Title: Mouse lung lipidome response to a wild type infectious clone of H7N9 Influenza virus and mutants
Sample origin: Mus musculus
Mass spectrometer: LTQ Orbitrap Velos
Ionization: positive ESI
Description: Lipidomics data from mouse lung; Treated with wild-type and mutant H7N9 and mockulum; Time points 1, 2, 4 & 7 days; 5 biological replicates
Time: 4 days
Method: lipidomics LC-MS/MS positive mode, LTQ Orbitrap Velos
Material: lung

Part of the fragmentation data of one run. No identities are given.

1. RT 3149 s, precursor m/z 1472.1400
<moz>124.9993 184.0722 185.0759 186.0766</moz>
<intensity>4 100 22 12</intensity>

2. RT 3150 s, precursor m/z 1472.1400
<moz>734.6626 735.6652 736.6459 737.6511 738.7330 749.6414 750.6536 751.6481 752.6354 919.7122 920.7948 921.8235 1413.1671</moz>
<intensity>25 70 100 74 22 10 18 11 6 6 7 3 8</intensity>

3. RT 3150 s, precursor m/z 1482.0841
<moz>717.7545 734.6626 735.7089 736.7164 737.6292 746.7076 747.6543 748.7048 749.7814 750.7863 761.7336 762.7782 767.7216 1424.2471</moz>
<intensity>8 47 67 55 31 19 43 100 62 11 12 9 8 12</intensity>

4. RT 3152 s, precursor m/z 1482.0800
<moz>716.6146 734.6569 735.5927 736.6273 746.5848 747.6387 748.6168 749.6703 750.7969 760.6973 761.6417 762.6884 1114.1000 1423.3175</moz>
<intensity>5 55 96 50 53 100 72 12 7 8 10 6 6 8</intensity>

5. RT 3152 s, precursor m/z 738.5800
<moz>124.9993 184.0724 185.0761 186.0768 187.0802</moz>
<intensity>4 100 43 47 11</intensity>

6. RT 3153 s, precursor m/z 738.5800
<moz>184.0252 185.0344 186.0360 187.0407 679.5493</moz>
<intensity>100 54 52 13 20</intensity>

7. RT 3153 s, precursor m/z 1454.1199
<moz>718.7242 719.7437 720.7283 721.6453 734.6921 735.6821 736.6971 737.6516 748.7872 749.7365 903.6881 904.7552 918.7574 1396.1740</moz>
<intensity>8 32 87 94 100 92 19 6 16 16 6 7 9 14</intensity>

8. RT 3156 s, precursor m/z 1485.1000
<moz>718.6997 719.6952 734.7242 735.7527 736.6763 737.6848 747.5908 748.7666 749.6984 750.6907 751.6262 764.6472 1119.1886 1426.1216</moz>
<intensity>19 12 64 70 22 17 17 15 59 100 84 18 22 11</intensity>

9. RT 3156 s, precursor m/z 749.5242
<moz>184.0296 198.1133 361.3109 364.2672 365.2488 366.3047 386.3364 387.3204 390.3162 567.7080 609.5781 690.6975 691.6639 732.6068</moz>
<intensity>40 5 13 100 17 6 7 42 55 6 84 4 20 36</intensity>

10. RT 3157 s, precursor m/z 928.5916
<moz>478.2146 541.5882 586.7041 669.4812 682.3162 687.3060 734.6398 767.6290 768.7424 811.7118 851.9126 890.8358 893.0636 910.9177</moz>
<intensity>57 46 50 65 73 76 90 71 47 69 63 100 63 67</intensity>

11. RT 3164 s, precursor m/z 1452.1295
<moz>716.6298 717.8043 718.6342 732.6483 734.6088 735.6483 736.6598 748.6219 901.7552 917.7111 1393.2378</moz>
<intensity>4 8 100 11 66 7 4 12 3 8 5</intensity>

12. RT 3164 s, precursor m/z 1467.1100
<moz>731.5181 732.6781 733.6410 734.7076 735.7206 736.7197 746.5574 748.7899 749.9541 916.7184 917.7615 918.8375 919.7604 1408.4513</moz>
<intensity>16 100 93 66 84 13 6 17 10 8 20 24 25 7</intensity>

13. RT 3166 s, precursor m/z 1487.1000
<moz>570.5834 573.6562 694.5284 697.5578 734.7576 748.6907 751.7651 752.7878 753.7917 756.6155 992.2913 1119.3446 1120.4939 1121.6998</moz>
<intensity>7 4 10 4 4 10 5 9 39 21 4 6 100 5</intensity>

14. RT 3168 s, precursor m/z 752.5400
<moz>184.0851 362.3657 364.2701 365.2547 366.2466 387.3415 388.3229 389.3463 390.2652 391.3249 392.3226 611.6493 624.2532 734.6046</moz>
<intensity>18 28 59 94 41 27 38 46 52 76 47 30 19 100</intensity>

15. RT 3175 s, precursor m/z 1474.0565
<moz>124.9996 148.1729 149.0393 184.0723 185.0760 186.0770 273.9755 406.3649 408.4577 481.8528 539.5583 1009.7598 1297.2441</moz>
<intensity>7 3 3 100 29 21 4 4 4 3 4 4 17</intensity>

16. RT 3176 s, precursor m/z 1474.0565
<moz>734.6902 735.6217 736.6765 737.7111 738.6102 739.6245 740.6489 750.6421 751.7671 752.7386 753.9813 756.6861 768.6647 1415.2028</moz>
<intensity>10 46 82 100 74 36 18 13 24 6 10 8 5 11</intensity>

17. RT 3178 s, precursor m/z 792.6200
<moz>183.9815 607.6785 651.5581 733.6344 734.6094</moz>
<intensity>39 13 90 3 100</intensity>

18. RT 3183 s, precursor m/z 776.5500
<moz>386.3193 387.3379 388.2944 389.3264 390.2794 391.2509 392.2831 635.5931 758.6254</moz>
<intensity>4 40 60 25 100 15 7 49 23</intensity>

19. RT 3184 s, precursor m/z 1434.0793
<moz>702.5360 704.8381 716.6846 732.7009 734.7437 735.6238 748.5743 756.8792 819.9442 858.6774 941.7700 1094.8928 1113.0873 1377.0615</moz>
<intensity>31 47 30 26 100 54 42 20 28 27 23 32 19 23</intensity>

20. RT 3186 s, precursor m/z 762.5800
<moz>184.0215 185.0223 186.0359 378.3095 385.3826 478.4751 719.6028 744.6222</moz>
<intensity>100 25 9 8 4 5 4 5</intensity>

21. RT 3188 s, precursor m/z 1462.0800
<moz>545.6898 573.5871 669.0074 704.6370 717.6161 728.6239 731.5604 756.8303 757.7286 758.7885 860.8546 914.9396 941.9767 1364.0524</moz>
<intensity>18 7 6 19 9 100 7 29 10 14 15 9 15 12</intensity>

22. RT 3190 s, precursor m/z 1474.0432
<moz>734.6063 742.6444 748.7537 756.6168 917.7050 925.8169 1417.2727</moz>
<intensity>76 100 18 16 8 4 5</intensity>

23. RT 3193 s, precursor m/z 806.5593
<moz>183.9860 623.6006 665.5927 746.7134 747.5316 748.6378 788.6506</moz>
<intensity>100 12 12 8 62 5 6</intensity>

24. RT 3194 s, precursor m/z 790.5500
<moz>184.0327 605.6030 649.5760 731.5840 747.5845</moz>
<intensity>8 100 21 12 9</intensity>

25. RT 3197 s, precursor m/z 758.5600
<moz>146.9809 184.0721 553.5070 574.4846 575.4875 699.4790 758.5545</moz>
<intensity>16 100 6 4 11 8 9</intensity>

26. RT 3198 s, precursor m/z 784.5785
<moz>183.9828 599.5679 600.5353 601.5227 723.6031 724.5529 725.5371</moz>
<intensity>100 4 14 7 9 95 50</intensity>

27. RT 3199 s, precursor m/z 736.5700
<moz>184.0722 185.0759 186.0766</moz>
<intensity>100 25 10</intensity>

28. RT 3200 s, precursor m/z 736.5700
<moz>184.0105 184.9890 185.9935</moz>
<intensity>100 30 13</intensity>

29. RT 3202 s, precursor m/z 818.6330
<moz>184.0056 633.7057 677.5767 758.5953 759.6344 760.6487 761.4598 800.7443</moz>
<intensity>29 26 51 12 18 100 4 5</intensity>

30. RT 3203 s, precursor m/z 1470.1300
<moz>734.6063 735.6147 736.6245 748.6578 749.6536 750.6318 918.6996 919.6733 1411.2386</moz>
<intensity>57 100 54 9 17 8 5 4 6</intensity>

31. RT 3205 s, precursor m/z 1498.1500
<moz>124.9996 184.0721 185.0759 186.0764</moz>
<intensity>3 100 21 11</intensity>

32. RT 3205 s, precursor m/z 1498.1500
<moz>734.5726 735.6448 736.6398 737.6021 738.6488 750.6383 760.6917 761.6345 762.6227 763.6536 764.6333 776.6802 777.6835 1439.1406</moz>
<intensity>23 70 95 55 21 14 24 64 100 71 26 16 12 17</intensity>

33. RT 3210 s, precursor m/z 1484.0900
<moz>691.7058 734.6462 735.7300 736.5940 748.6715 749.6260 750.6062 763.6353 820.0403 908.0021 917.9486 933.8397 1425.1725 1426.3301</moz>
<intensity>4 71 21 21 43 41 100 5 3 3 4 6 11 3</intensity>

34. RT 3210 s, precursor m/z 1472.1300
<moz>124.9994 184.0724 185.0760 186.0768</moz>
<intensity>5 100 23 11</intensity>

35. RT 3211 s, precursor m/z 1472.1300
<moz>734.6348 735.6450 736.6566 737.6519 738.6279 748.6439 749.6440 750.6564 751.6726 752.7400 918.8170 919.9025 920.6937 1413.1757</moz>
<intensity>26 69 100 71 25 4 11 17 12 4 4 5 5 8</intensity>

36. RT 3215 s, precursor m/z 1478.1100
<moz>718.7245 732.6313 734.6115 744.6257 748.5951 758.6284 760.6711 917.6295 1419.1570</moz>
<intensity>20 3 59 100 10 13 12 8 6</intensity>

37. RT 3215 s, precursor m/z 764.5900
<moz>124.9991 184.0722 185.0759 186.0766 187.0800</moz>
<intensity>4 100 40 43 9</intensity>

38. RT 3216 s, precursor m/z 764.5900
<moz>184.0098 185.0244 186.0306 187.0203 623.6659 705.5620 721.5632 746.6719</moz>
<intensity>100 47 46 11 7 4 3 4</intensity>

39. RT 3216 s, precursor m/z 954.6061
<moz>283.3094 370.1146 570.4725 606.3848 630.6115 715.5564 735.6622 744.6042 755.6312 771.8093 794.7943 797.1797 894.7324 936.8029</moz>
<intensity>20 17 24 15 35 17 15 100 26 23 15 14 37 26</intensity>

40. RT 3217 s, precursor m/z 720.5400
<moz>169.9450 184.0097 551.5140 552.2103 577.5382 578.5676 579.5381</moz>
<intensity>4 59 100 3 7 8 67</intensity>

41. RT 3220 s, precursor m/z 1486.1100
<moz>718.5942 734.7267 735.6544 736.6565 749.6196 750.6282 751.6185 752.6915 765.6223 779.4937 918.6871 1106.1624 1427.1825 1452.3939</moz>
<intensity>22 74 88 43 28 100 40 72 18 24 23 27 17 26</intensity>

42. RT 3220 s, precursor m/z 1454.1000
<moz>693.7299 718.6531 719.6312 720.6901 733.7742 734.5780 735.6516 736.6616 748.7052 760.7194 761.6955 903.7205 1395.1882 1396.7695</moz>
<intensity>15 13 27 92 11 100 16 13 15 13 8 6 12 6</intensity>

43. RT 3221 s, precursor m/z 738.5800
<moz>124.9993 184.0724 185.0761 186.0768 187.0801</moz>
<intensity>4 100 47 50 12</intensity>

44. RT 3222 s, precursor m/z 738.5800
<moz>184.0338 185.0157 186.0121 186.9957 188.0483 378.3574 597.5055 679.5809 695.6432 720.6025</moz>
<intensity>100 46 54 18 5 14 4 6 7 7</intensity>

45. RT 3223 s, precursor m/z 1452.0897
<moz>692.5875 717.6967 718.6586 720.5797 732.5985 734.7020 748.6116 760.6582 774.8841 776.7852 845.7731 901.6135 917.7344 1393.3822</moz>
<intensity>55 16 100 5 5 99 28 40 4 5 6 9 17 13</intensity>

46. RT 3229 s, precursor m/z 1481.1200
<moz>719.7109 720.6488 721.7380 734.6622 735.6597 744.6586 745.7590 746.6788 747.7185 760.5812 761.7380 762.7782 930.8511 1422.3079</moz>
<intensity>13 72 71 89 79 14 17 87 93 99 100 13 15 26</intensity>

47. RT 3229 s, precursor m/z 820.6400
<moz>184.0202 184.9599 635.7407 651.6116 677.6937 678.6118 679.6444 749.6255 761.8199 762.6792 802.6973</moz>
<intensity>85 3 4 49 6 9 100 9 10 31 9</intensity>

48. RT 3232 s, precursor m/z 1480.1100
<moz>719.7024 720.6823 734.7321 735.6926 736.6978 744.6558 745.7034 746.6700 748.8007 760.6462 761.7054 774.7163 917.8330 1421.1666</moz>
<intensity>23 80 82 35 20 35 43 100 15 93 18 15 12 14</intensity>

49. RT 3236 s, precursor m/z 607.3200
<moz>223.0509 224.0532 279.1132 280.1164 281.1190 297.1239 298.1271 299.1301 336.1775 337.1809 494.1897 495.1941 551.2537 607.3186</moz>
<intensity>3 3 17 22 13 3 4 2 4 2 3 4 4 100</intensity>

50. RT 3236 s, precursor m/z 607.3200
<moz>240.9944 272.1614 273.1743 279.0548 280.0864 297.0715 298.0871 335.1572 336.1545 337.1499 494.1992 495.1995 550.2719 551.2747</moz>
<intensity>23 34 22 56 61 23 29 37 65 42 44 36 56 100</intensity>

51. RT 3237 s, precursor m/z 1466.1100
<moz>706.5997 720.6243 732.5922 734.6327 735.6344 746.6379 748.6339 760.6108 774.6629 915.7560 917.6398 918.6832 943.8047 1407.1128</moz>
<intensity>58 7 100 94 7 13 13 59 8 6 10 6 6 11</intensity>

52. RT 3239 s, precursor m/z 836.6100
<moz>184.0216 185.0304 651.5928</moz>
<intensity>100 12 23</intensity>

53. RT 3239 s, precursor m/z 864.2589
<moz>104.1065 146.9812 184.0722 185.0760 186.0760 577.5168 599.4987 723.4938</moz>
<intensity>14 6 100 11 4 3 7 4</intensity>

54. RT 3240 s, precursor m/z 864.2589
<moz>183.9543 266.9299 280.9885 340.9993 355.0477 371.0624 429.0560 445.0524 503.1012 519.1672 577.0491 782.6090 815.1517 829.1823</moz>
<intensity>10 7 19 11 100 20 21 29 33 9 20 43 94 28</intensity>

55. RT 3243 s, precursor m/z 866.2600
<moz>280.9879 355.1040 356.1031 357.0703 371.1306 429.1358 447.1612 503.2196 504.1873 505.1569 579.2020 816.0398 817.1719 831.2919</moz>
<intensity>11 52 25 37 13 16 14 10 9 19 12 9 100 33</intensity>

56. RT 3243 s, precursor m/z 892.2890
<moz>267.0822 281.0063 341.1313 355.0928 371.2000 429.1981 445.2553 503.2110 519.1814 577.1271 707.8180 815.1475 829.3099 833.5917</moz>
<intensity>6 16 15 100 18 21 25 29 6 11 7 38 19 7</intensity>

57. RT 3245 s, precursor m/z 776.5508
<moz>183.9949 361.2830 364.2673 387.3220 388.2815 389.3606 390.2865 391.2786 392.3099 413.3386 416.2977 635.6035 716.5640 758.6125</moz>
<intensity>27 7 26 40 13 5 100 6 4 13 37 19 4 40</intensity>

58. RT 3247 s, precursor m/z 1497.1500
<moz>734.6274 735.6227 736.6282 737.6241 749.6660 750.6077 760.6351 761.6079 762.6426 763.6302 775.7106 776.6577 777.7732 1438.2661</moz>
<intensity>44 92 98 40 18 13 34 100 97 44 13 13 9 15</intensity>

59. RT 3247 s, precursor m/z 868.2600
<moz>355.1211 356.2153 357.1286 358.1688 359.1674 430.1687 431.1034 432.2690 447.1627 505.2079 683.7587 818.1525 819.2148 833.4231</moz>
<intensity>25 25 34 13 12 10 13 10 9 15 14 27 100 29</intensity>

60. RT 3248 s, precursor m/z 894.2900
<moz>266.9781 281.0355 282.9979 341.1255 355.1198 356.0340 357.0742 445.1569 447.1363 505.1826 579.1469 816.3362 817.3142 831.2179</moz>
<intensity>15 23 21 24 85 67 51 22 18 30 15 19 100 26</intensity>

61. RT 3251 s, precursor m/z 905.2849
<moz>562.4460 600.7543 651.5876 676.6624 760.7235 761.7180 776.6874 778.7852 842.4094 859.9506 860.6613 863.6045 886.7734 887.8176</moz>
<intensity>14 15 30 14 16 21 15 18 26 21 44 23 28 100</intensity>

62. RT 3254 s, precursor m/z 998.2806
<moz>266.9154 280.9823 340.9865 355.0992 371.0660 429.1191 445.1239 503.1086 519.2457 782.6216 947.2001 963.2098</moz>
<intensity>4 12 14 19 15 44 12 36 6 3 4 100</intensity>

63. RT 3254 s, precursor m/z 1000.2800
<moz>267.9943 281.0652 355.2212 357.0942 371.2781 372.2173 373.1625 429.1310 430.2892 431.1143 445.2985 505.2342 519.1503 965.2913</moz>
<intensity>11 6 15 7 6 8 14 20 22 17 13 9 5 100</intensity>

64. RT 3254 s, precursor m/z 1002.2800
<moz>343.0950 355.2056 356.2882 373.1802 430.2101 431.1219 432.1461 505.0793 506.1136 787.7145 961.0646 967.0504 967.8152 983.9913</moz>
<intensity>10 16 13 8 16 21 9 13 12 8 8 100 8 11</intensity>

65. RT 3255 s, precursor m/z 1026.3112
<moz>250.8997 267.0849 281.0324 325.0242 341.0613 355.1639 371.1133 429.1140 445.2039 503.1606 519.2748 741.3253 962.5184 963.2821</moz>
<intensity>11 10 40 4 25 44 45 100 24 81 13 4 10 31</intensity>

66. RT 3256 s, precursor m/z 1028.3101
<moz>280.9888 282.0673 355.1627 357.0789 371.1547 429.0880 430.0936 431.1435 445.1980 447.1418 503.2128 504.1870 505.1972 965.2014</moz>
<intensity>55 24 68 27 37 87 61 72 29 23 50 59 53 100</intensity>

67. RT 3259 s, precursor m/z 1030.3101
<moz>342.0481 355.1494 355.9698 357.0367 373.0444 429.0792 430.1644 431.1018 432.0730 447.2000 503.1448 505.1983 966.6288 967.3153</moz>
<intensity>28 24 22 29 24 24 50 100 21 22 22 37 20 29</intensity>

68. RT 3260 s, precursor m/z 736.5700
<moz>184.0723 185.0760 186.0767</moz>
<intensity>100 25 11</intensity>

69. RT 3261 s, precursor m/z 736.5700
<moz>184.0672 185.0627 186.0670</moz>
<intensity>100 29 13</intensity>

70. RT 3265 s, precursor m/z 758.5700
<moz>184.0341 185.0133 574.5634 575.5726 577.6659 697.5602 698.5652 699.5507 740.7439</moz>
<intensity>100 3 7 5 5 6 69 35 4</intensity>

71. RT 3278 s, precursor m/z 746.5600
<moz>184.0173 577.5809 603.6465 604.7048 605.6227 703.5245</moz>
<intensity>33 17 9 16 100 9</intensity>

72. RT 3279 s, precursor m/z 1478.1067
<moz>718.6455 720.6417 732.6060 734.5720 735.7134 744.5898 748.5834 758.7360 760.7176 762.7206 917.8597 927.7562 1419.2354 1460.0844</moz>
<intensity>78 9 10 78 7 100 9 25 58 8 10 13 15 11</intensity>

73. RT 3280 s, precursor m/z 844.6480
<moz>184.0448 218.0410 504.4493 657.6547 659.6602 661.5641 703.6720 784.8738 785.7034 786.6477 800.7715 808.6365 826.7809 827.5430</moz>
<intensity>22 4 4 5 100 6 91 8 15 12 4 5 26 5</intensity>

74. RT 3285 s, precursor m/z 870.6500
<moz>184.0171 309.2091 478.4924 564.2519 684.6367 685.6416 686.7211 729.5912 783.8363 810.5901 811.5925 812.7308 834.8093 852.7096</moz>
<intensity>23 8 7 7 7 100 10 61 10 21 45 42 10 38</intensity>

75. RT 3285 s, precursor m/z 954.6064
<moz>264.2997 372.2094 612.6095 630.6023 657.0032 715.7279 734.8907 760.8926 776.6478 808.5509 810.8293 894.9045 898.2405 936.6213</moz>
<intensity>30 41 97 25 17 17 19 17 19 18 34 38 16 100</intensity>

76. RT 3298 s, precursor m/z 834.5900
<moz>184.0398 355.0966 371.0958 429.1137 445.1541 649.5948 650.6110 651.5992 773.6322 774.5936 775.5835</moz>
<intensity>20 5 6 5 6 5 14 5 9 100 42</intensity>

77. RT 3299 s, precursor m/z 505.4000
<moz>163.1574 282.1150 283.1477 364.3505 445.4935 446.4395 447.4454 459.4555 460.4414 463.5031 486.5149 487.4880 488.4702 496.7976</moz>
<intensity>10 11 15 7 20 18 40 11 60 8 11 100 39 8</intensity>

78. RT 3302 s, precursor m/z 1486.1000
<moz>577.6708 734.6591 735.7643 736.6398 737.9671 738.7914 748.7921 749.7321 750.7188 751.8738 752.7383 858.8247 1119.9556 1468.2593</moz>
<intensity>13 32 40 64 15 17 18 56 100 47 91 18 27 17</intensity>

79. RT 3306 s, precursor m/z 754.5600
<moz>266.2213 267.2586 364.2530 365.2595 366.2385 389.3246 390.3163 391.3029 571.4875 613.6122 694.5494 695.5057 735.6475 736.6174</moz>
<intensity>4 3 78 100 54 26 52 40 11 39 4 67 4 46</intensity>

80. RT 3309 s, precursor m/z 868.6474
<moz>564.3328 681.7953 683.6638 685.6235 783.7627 808.8940 809.6725 810.7107 850.7111 851.6953</moz>
<intensity>4 3 100 6 8 4 8 67 12 4</intensity>

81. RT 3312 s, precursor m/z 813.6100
<moz>124.9992 184.0722 185.0759 186.0766</moz>
<intensity>4 100 21 11</intensity>

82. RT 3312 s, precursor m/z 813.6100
<moz>184.0412 185.0106 186.0387</moz>
<intensity>100 21 10</intensity>

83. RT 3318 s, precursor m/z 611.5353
<moz>255.2417 277.2386 279.2870 281.2651 283.2607 284.2727 311.3329 312.3733 313.3000 355.1069 356.0988 357.0646 578.1560 593.6060</moz>
<intensity>17 7 84 7 100 43 17 9 8 48 65 23 6 46</intensity>

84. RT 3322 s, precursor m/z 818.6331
<moz>184.0042 633.5933 676.6011 677.5902 758.6315 759.6022 760.6343 775.6284 800.7299</moz>
<intensity>31 72 4 39 7 17 100 8 18</intensity>

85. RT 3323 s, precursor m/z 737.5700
<moz>124.9991 184.0723 185.0759 186.0767 187.0802</moz>
<intensity>3 100 34 27 4</intensity>

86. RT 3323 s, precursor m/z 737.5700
<moz>184.0354 185.0270 186.0350 187.0517</moz>
<intensity>100 46 34 7</intensity>

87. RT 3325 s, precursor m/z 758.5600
<moz>184.0191 294.2732 574.5388 575.5297 603.6467 697.6093 698.5332 699.5013</moz>
<intensity>100 26 8 5 3 8 74 33</intensity>

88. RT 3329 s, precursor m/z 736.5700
<moz>184.0723 185.0760 186.0767</moz>
<intensity>100 25 11</intensity>

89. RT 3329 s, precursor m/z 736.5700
<moz>184.0280 185.0085 186.0014</moz>
<intensity>100 32 14</intensity>

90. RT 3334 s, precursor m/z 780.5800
<moz>95.0852 104.1066 132.1010 146.9812 184.0723 293.3015 389.3041 390.3073 391.3101 575.4982 597.4799 721.4704</moz>
<intensity>3 9 3 27 100 4 13 17 14 13 26 6</intensity>

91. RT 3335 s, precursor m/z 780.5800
<moz>184.0140 389.3116 390.3030 391.2814 392.2573 393.2651 394.2767 395.2686 597.5052 639.5916 720.7145 721.5339 761.6143 762.5936</moz>
<intensity>5 16 83 100 42 5 5 3 4 8 3 26 5 32</intensity>
